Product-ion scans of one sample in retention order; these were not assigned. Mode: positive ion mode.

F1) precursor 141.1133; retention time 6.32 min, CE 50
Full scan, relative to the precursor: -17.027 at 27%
42.8675   93.0
62.2246   100.0
124.1758   89.9

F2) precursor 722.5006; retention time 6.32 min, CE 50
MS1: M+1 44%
269.7884   83.7
290.0973   100.0
384.0540   95.4
409.2856   93.6
547.1343   87.6

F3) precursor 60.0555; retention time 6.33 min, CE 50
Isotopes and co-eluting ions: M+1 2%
43.0290   24.4
60.0556   100.0

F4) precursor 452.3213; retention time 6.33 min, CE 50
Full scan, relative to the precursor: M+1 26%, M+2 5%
62.7980   31.9
72.2750   30.6
90.9929   30.6
152.3528   33.9
158.0155   29.4
210.0877   29.0
228.4221   100.0

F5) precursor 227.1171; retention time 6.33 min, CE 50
51.6092   98.1
60.9437   93.1
68.0492   100.0
135.2324   76.8
147.8493   98.4

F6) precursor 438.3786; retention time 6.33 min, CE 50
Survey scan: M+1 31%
89.0604   100.0
133.0672   72.7
152.1698   66.1
165.1680   65.6
213.1672   65.0
222.2801   65.4
232.2743   76.7

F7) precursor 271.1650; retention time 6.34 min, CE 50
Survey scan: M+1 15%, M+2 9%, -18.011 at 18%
76.9667   90.7
102.9215   80.7
161.9978   100.0
176.8415   84.4

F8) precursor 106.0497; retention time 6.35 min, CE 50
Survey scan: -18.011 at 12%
41.7894   74.5
43.7442   86.3
89.6924   83.4
103.7036   100.0

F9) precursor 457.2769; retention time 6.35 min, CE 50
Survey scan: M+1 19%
84.1411   13.6
199.3387   14.5
228.4272   100.0

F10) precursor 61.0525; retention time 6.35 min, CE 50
41.8970   66.8
61.0525   100.0

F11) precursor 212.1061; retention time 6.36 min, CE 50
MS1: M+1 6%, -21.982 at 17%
58.0652   100.0
59.9125   48.1
115.9059   53.3
137.0769   56.3

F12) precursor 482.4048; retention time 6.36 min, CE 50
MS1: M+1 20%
53.3545   33.8
66.4738   33.8
74.2311   36.9
131.5242   37.4
166.0965   41.7
198.4653   50.2
228.4120   100.0
254.8729   35.0

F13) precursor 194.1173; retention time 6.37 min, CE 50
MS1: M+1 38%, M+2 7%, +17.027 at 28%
58.0651   43.8
64.3022   25.4
64.6703   24.0
81.8513   26.6
86.7573   22.9
101.2101   23.4
135.0443   100.0
162.6715   25.2
194.1172   33.9

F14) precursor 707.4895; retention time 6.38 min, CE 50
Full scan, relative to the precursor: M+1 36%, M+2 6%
77.0569   90.1
126.9896   95.3
135.0782   86.3
195.1062   100.0
376.9027   92.2
383.0472   85.1
446.7286   97.9
681.0662   94.9

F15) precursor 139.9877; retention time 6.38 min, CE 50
40.0816   80.9
50.2308   92.8
53.1279   87.2
70.0653   100.0
95.9389   83.5
119.6780   83.1

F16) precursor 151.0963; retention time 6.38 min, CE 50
43.0695   100.0
53.9203   91.7
91.0068   96.4
91.9103   92.6
119.8382   90.8

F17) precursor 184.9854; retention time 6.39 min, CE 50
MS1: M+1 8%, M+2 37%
52.0049   99.8
162.5025   100.0

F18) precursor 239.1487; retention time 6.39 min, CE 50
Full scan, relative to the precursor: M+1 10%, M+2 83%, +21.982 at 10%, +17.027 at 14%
55.2530   18.8
69.7595   16.6
107.2441   16.3
117.6163   13.8
182.4792   19.7
228.4162   100.0

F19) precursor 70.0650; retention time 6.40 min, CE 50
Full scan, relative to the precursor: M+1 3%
53.4528   3.6
70.0650   100.0

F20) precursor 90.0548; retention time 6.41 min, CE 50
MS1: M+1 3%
44.0494   100.0

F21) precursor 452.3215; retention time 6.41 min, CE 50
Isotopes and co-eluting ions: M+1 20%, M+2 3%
120.0229   82.6
150.8368   87.3
155.0704   100.0
290.1554   87.9

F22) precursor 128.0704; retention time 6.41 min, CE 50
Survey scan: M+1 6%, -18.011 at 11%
83.4259   100.0

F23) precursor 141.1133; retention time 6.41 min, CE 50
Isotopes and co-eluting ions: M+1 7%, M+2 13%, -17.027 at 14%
49.3955   84.4
92.5505   100.0

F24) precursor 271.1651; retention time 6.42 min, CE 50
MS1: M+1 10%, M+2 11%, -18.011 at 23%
57.6635   36.1
77.8786   35.1
79.9212   34.9
156.8677   33.5
228.4151   100.0

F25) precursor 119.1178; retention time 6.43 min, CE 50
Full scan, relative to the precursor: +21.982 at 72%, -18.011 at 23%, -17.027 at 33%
46.3504   85.3
61.6297   94.1
62.7537   97.1
83.8101   89.3
105.8266   100.0

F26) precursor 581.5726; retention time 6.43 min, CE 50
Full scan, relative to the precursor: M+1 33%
81.2425   6.2
82.1643   5.9
116.3254   7.3
228.4176   100.0

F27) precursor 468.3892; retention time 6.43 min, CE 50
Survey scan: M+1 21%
71.4122   43.7
75.1737   42.1
77.2139   44.4
228.4114   100.0
395.6026   39.6

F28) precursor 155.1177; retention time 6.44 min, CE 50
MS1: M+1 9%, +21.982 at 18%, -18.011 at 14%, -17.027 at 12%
67.8800   100.0

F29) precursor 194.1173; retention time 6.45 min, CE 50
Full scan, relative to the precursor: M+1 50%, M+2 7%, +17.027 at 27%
46.4456   38.6
46.5339   38.3
49.5925   36.9
62.3997   51.4
88.5953   37.2
135.0448   100.0
164.2548   41.9
171.1885   40.9

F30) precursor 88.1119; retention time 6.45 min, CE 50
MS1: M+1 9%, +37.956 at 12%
46.7239   100.0
62.9784   91.3

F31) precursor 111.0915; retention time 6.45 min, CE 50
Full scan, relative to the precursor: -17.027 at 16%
111.0549   29.4
111.0917   100.0

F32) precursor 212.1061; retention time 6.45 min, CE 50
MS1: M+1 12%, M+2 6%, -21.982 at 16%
58.0656   86.1
60.9419   72.9
72.6273   70.8
88.5704   100.0

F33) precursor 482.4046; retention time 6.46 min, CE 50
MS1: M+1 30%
54.3172   47.6
56.6402   39.5
228.4189   100.0

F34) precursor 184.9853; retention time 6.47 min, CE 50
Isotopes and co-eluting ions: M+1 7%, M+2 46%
44.5691   92.6
45.1187   98.8
60.7755   100.0
80.5932   88.7
92.0205   95.4
140.6271   95.1

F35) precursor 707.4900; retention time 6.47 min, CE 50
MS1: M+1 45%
75.9413   33.9
94.5298   34.9
124.3913   41.5
228.4020   75.0
228.4314   100.0
298.9698   37.8
454.1277   35.9

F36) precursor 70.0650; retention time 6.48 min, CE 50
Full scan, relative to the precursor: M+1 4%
42.5380   3.7
70.0650   100.0

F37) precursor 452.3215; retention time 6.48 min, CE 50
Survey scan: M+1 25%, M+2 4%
60.5878   22.4
170.4139   24.0
170.9289   25.3
175.3612   27.3
228.4203   100.0
272.5909   25.7

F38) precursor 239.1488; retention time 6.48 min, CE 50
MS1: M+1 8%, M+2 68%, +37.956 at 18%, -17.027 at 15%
52.0020   28.4
52.7383   25.4
67.5568   24.8
103.5407   25.9
181.0336   26.5
228.4146   100.0
228.9756   26.9

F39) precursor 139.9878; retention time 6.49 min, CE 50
41.0084   75.9
41.8644   70.8
43.4857   70.9
100.0682   86.7
103.6481   100.0
116.9719   97.1

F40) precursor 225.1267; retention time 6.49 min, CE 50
57.4647   100.0
58.0649   87.4
75.3105   99.3
75.8403   91.7
82.1360   95.3
95.3928   91.4
120.1273   91.0
136.4523   96.4

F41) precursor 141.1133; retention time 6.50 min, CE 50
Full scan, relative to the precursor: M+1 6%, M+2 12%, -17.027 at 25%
45.0736   100.0
48.9141   87.9
56.4879   89.1
59.2124   97.8
122.0660   93.8

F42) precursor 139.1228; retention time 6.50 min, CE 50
60.5584   42.6
101.0413   60.2
139.1232   100.0

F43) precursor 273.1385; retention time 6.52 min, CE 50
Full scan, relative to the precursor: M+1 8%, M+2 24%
62.1181   11.9
65.5237   15.3
228.4170   100.0

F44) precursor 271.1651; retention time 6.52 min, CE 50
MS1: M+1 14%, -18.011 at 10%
103.1393   35.3
228.4287   100.0

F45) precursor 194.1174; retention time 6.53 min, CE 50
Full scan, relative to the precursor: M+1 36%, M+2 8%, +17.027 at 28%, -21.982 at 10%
77.4440   39.2
92.3680   37.2
116.2594   31.5
121.0175   44.4
135.0438   100.0
137.7418   33.9
194.1185   75.0

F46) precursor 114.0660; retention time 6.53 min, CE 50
44.0495   100.0
65.5717   78.5
67.2714   67.9
108.9558   75.0
114.0668   93.4

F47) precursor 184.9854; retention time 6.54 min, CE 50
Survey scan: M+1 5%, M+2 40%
42.2323   85.5
84.0085   100.0
113.0648   82.0
115.5037   99.2

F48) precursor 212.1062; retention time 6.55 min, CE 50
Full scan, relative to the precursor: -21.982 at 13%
58.0652   100.0
83.6420   52.1
147.7844   54.8
157.2541   62.4

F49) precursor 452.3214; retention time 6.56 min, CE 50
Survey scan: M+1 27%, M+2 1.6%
50.6154   46.3
55.0416   42.2
89.0599   60.1
105.5389   45.8
155.0704   58.4
177.5123   44.5
228.4031   71.0
228.4288   100.0
314.4940   50.3

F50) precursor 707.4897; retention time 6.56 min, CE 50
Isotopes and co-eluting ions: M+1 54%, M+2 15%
93.0526   44.5
127.3217   45.1
134.3649   42.8
228.4024   84.5
228.4312   100.0
303.4905   51.4
430.2175   48.4
574.4665   47.3

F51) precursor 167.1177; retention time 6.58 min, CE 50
40.4938   66.7
40.5730   79.9
41.7824   79.9
51.7489   100.0
53.5621   85.8
69.3153   89.4
163.1497   95.9

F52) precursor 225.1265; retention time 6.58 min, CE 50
50.8172   97.9
59.2083   98.6
100.7550   97.9
153.7858   100.0
174.9880   94.9

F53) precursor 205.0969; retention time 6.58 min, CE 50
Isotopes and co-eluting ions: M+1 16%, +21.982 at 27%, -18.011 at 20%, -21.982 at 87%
73.3926   84.7
88.6223   83.2
113.9694   84.9
132.3275   100.0

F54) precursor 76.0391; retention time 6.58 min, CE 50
73.0068   100.0

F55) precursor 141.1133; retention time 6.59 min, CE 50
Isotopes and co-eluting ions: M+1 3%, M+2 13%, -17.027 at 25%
46.0468   91.1
112.0872   86.7
112.2024   73.6
130.4117   100.0

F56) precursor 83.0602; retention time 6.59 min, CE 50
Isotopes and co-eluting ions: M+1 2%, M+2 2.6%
83.0603   100.0

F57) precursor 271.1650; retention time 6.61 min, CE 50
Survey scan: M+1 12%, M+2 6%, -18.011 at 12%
53.9385   57.2
132.1085   57.4
213.8978   59.0
228.4241   100.0

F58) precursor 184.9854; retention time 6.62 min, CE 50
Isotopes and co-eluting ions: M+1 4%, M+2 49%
94.2689   75.9
95.3916   100.0
147.1316   74.7
152.4986   81.2

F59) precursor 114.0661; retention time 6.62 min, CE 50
48.1447   91.9
49.6730   88.3
89.5469   100.0
106.1333   96.5

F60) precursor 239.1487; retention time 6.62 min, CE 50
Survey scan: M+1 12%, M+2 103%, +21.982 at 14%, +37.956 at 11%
56.9417   24.8
104.4604   26.7
228.4209   100.0

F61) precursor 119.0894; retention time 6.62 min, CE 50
45.0627   82.3
83.3918   86.2
119.0895   100.0

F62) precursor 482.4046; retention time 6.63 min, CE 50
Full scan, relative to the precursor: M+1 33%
51.5279   25.9
64.4147   28.1
65.5756   27.2
66.3482   32.9
66.8057   30.0
76.3691   29.2
128.3513   34.1
228.4084   100.0

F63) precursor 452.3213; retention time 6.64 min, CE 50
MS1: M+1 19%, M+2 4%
65.9154   67.6
85.9712   64.3
155.0703   100.0
195.9275   67.9
401.0019   74.0

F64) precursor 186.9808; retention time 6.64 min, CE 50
84.6902   81.2
94.0589   100.0
111.0028   90.7

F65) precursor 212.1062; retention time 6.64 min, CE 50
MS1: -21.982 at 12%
55.7352   77.4
194.9456   100.0

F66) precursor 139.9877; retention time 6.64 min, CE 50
64.1394   93.3
65.7288   82.0
67.7347   83.9
80.4244   94.2
96.7722   81.0
105.6189   100.0

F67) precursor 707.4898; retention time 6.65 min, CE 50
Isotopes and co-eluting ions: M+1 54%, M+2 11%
194.1369   100.0
357.0266   85.5
378.9939   74.5
408.8849   84.4

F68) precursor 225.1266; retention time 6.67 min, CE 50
50.5290   94.8
55.1045   89.1
60.1290   91.7
69.5196   100.0
93.8575   95.5
101.5962   94.1

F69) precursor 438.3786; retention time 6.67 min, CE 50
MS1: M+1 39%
52.4475   29.4
54.2833   35.2
81.6385   29.2
84.6084   35.3
84.9187   31.4
121.1541   36.3
228.4302   100.0

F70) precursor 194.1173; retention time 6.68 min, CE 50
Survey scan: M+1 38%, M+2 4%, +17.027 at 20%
58.0648   36.5
101.0784   25.2
135.0441   100.0
194.1180   30.7

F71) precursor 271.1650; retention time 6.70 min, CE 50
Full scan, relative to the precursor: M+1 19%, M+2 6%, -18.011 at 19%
93.9623   29.7
119.6998   28.2
128.9039   30.4
179.5658   29.7
188.4354   40.2
221.2374   31.3
228.4160   100.0

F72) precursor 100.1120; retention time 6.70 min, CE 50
47.9991   95.7
75.0628   100.0
76.3384   88.5

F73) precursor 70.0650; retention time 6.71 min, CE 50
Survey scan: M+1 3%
62.4008   2.8
70.0651   100.0

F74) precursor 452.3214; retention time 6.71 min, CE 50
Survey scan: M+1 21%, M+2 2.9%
89.0599   100.0
137.8495   73.6
223.9880   66.5
260.0340   59.9

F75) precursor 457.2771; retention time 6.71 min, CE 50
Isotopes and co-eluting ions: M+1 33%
51.9663   89.5
208.0930   100.0
221.2735   94.0
289.6817   91.6

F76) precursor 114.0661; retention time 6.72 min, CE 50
41.0188   89.1
55.0362   92.2
61.7058   94.0
63.1145   87.3
67.6593   95.8
68.2049   84.1
76.9138   100.0

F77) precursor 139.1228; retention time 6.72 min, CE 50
84.9576   34.9
87.7841   34.9
124.9586   32.2
139.1232   100.0

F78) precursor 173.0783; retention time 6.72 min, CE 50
43.4445   76.7
59.3515   87.3
61.9018   100.0
63.5138   73.8
73.0212   70.3
74.8923   85.3

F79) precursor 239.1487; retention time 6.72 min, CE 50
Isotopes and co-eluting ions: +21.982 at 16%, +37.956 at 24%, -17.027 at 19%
77.8003   29.1
168.5118   32.5
172.7260   25.5
228.4115   100.0

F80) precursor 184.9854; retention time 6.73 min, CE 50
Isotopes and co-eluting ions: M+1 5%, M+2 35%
58.7086   91.0
62.5757   88.1
92.8493   100.0
99.3216   97.0

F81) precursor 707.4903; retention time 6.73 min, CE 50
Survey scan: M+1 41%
107.0260   64.7
643.5989   72.4
667.3604   80.9
701.1300   100.0

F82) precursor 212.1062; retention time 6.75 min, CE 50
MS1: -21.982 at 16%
50.2295   63.4
58.0648   82.7
69.6199   60.7
70.2881   63.8
92.7206   100.0
95.0987   68.1
122.3947   63.8

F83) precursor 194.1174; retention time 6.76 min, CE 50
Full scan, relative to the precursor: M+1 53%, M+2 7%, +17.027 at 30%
54.8343   32.5
60.1269   44.8
60.3612   35.2
135.0441   100.0
146.3160   39.8
153.6587   34.3
194.1169   72.7

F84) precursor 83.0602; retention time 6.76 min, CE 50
42.0338   21.5
83.0601   100.0

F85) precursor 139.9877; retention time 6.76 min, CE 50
55.5566   64.3
109.1554   70.8
116.9719   100.0
134.6795   58.0

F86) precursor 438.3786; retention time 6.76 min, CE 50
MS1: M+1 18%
121.8733   38.5
220.4618   42.4
228.4125   100.0

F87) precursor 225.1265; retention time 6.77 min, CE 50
53.8633   72.3
58.0649   83.5
80.8449   69.8
84.0441   100.0
85.8388   83.3
98.1134   86.4
99.5847   70.0
158.7054   83.2

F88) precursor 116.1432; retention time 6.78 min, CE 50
70.0650   100.0

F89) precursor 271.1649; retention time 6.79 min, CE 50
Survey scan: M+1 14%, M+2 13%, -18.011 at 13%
59.7870   28.4
64.1791   27.2
84.1774   28.8
94.2272   27.3
182.9567   28.1
198.1071   28.3
223.7882   31.7
228.4182   100.0

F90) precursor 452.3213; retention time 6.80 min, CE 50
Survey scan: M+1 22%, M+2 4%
51.9821   87.9
66.9094   91.3
89.0593   100.0
337.3946   86.5
412.3841   93.8

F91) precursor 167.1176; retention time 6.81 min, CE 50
43.5794   84.3
46.4279   88.0
46.6490   92.9
51.1261   94.7
72.2604   92.3
72.2691   89.3
106.1952   100.0
137.3162   84.5
141.8178   89.8
148.1385   93.0

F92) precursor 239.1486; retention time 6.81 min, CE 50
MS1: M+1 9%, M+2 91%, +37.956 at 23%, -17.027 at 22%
69.3336   19.3
73.5648   22.5
114.1462   15.5
118.2921   19.3
128.8060   16.2
228.4221   100.0

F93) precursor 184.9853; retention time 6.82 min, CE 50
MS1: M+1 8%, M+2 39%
78.8302   83.4
78.8361   90.0
102.4188   100.0
155.2119   98.3

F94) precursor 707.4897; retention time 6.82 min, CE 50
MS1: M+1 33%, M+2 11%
90.3651   22.7
143.1092   20.4
146.2409   19.8
228.4173   100.0
283.8747   17.6
314.2279   25.4

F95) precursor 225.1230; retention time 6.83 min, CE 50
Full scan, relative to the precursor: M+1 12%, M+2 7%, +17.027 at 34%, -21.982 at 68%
84.0444   100.0
86.0962   99.2
152.8324   71.0

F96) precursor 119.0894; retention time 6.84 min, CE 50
40.2332   94.1
44.4496   83.5
46.1836   100.0
50.7088   87.5
61.8037   86.4
74.5910   99.7

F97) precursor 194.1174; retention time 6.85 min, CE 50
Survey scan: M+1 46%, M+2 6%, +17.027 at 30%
47.9549   31.4
52.0458   32.9
53.8946   34.1
58.0650   38.4
107.0494   53.7
135.0439   100.0
194.1178   42.0

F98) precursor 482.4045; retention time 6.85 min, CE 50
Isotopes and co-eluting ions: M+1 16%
118.9320   92.6
122.0563   100.0
221.1425   92.2
409.2350   87.8

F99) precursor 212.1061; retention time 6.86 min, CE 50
48.4797   78.5
58.0652   100.0
83.2764   80.5
111.3306   69.6
119.6089   65.1
185.3815   64.2

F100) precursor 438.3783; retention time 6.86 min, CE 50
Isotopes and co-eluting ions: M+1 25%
54.6360   24.4
85.5424   21.4
94.0263   27.3
183.0171   23.1
228.4042   100.0
228.4354   54.6
317.5513   22.1
377.4490   26.8

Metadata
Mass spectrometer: Thermo Orbitrap Exploris 240
Run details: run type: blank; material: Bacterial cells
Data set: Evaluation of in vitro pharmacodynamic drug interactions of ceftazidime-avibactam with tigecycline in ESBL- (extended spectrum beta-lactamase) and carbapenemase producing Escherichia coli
